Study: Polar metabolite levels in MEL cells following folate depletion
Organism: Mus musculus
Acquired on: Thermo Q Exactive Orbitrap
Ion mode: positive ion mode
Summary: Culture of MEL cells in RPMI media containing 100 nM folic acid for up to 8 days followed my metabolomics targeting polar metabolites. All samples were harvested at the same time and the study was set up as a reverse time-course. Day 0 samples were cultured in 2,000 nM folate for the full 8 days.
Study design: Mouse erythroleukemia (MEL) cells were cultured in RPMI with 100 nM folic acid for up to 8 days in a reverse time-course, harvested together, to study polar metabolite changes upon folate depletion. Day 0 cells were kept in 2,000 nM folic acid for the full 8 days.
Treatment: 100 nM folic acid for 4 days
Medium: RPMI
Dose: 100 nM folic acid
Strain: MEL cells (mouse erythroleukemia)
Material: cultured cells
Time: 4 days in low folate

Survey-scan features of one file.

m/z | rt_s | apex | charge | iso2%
574.094 | 509 | 2.3e5 | - | -
345.188 | 509 | 2.2e5 | - | -
330.129 | 509 | 1.6e5 | - | -
298.096 | 509 | 1.4e5 | - | -
218.048 | 509 | 1.3e5 | - | -
277.199 | 509 | 1.1e5 | - | -
364.136 | 509 | 1.1e5 | - | -
181.008 | 509 | 9.2e4 | - | -
178.123 | 509 | 8.3e4 | - | -
374.155 | 509 | 6.4e4 | - | -
236.164 | 509 | 6.3e4 | - | -
171.185 | 509 | 5.9e4 | - | -
419.213 | 509 | 5.9e4 | - | -
205.068 | 509 | 5.8e4 | - | -
325.035 | 509 | 5.8e4 | - | -
316.284 | 510 | 7.1e4 | - | -
284.197 | 511 | 7.2e5 | 1 | -
276.051 | 511 | 6.3e5 | 1 | -
348.140 | 511 | 4.0e5 | 1 | -
163.054 | 511 | 3.9e5 | - | -
106.086 | 511 | 3.7e5 | - | -
147.076 | 511 | 2.0e5 | - | -
222.997 | 511 | 2.0e5 | - | -
90.055 | 511 | 1.5e5 | - | -
167.061 | 511 | 1.2e5 | - | -
218.042 | 511 | 1.1e5 | - | -
441.155 | 511 | 1.1e5 | - | -
252.144 | 511 | 1.0e5 | - | -
140.995 | 511 | 8.1e4 | - | -
146.027 | 511 | 7.8e4 | - | -
358.233 | 511 | 7.5e4 | - | -
270.119 | 511 | 6.7e4 | - | -
332.075 | 511 | 6.4e4 | - | -
375.187 | 513 | 9.5e4 | - | -
260.171 | 514 | 5.2e5 | 1 | -
194.085 | 514 | 4.2e5 | - | -
174.087 | 514 | 3.7e5 | - | -
257.153 | 514 | 3.2e5 | - | -
339.264 | 514 | 2.9e5 | - | -
395.159 | 514 | 2.2e5 | - | -
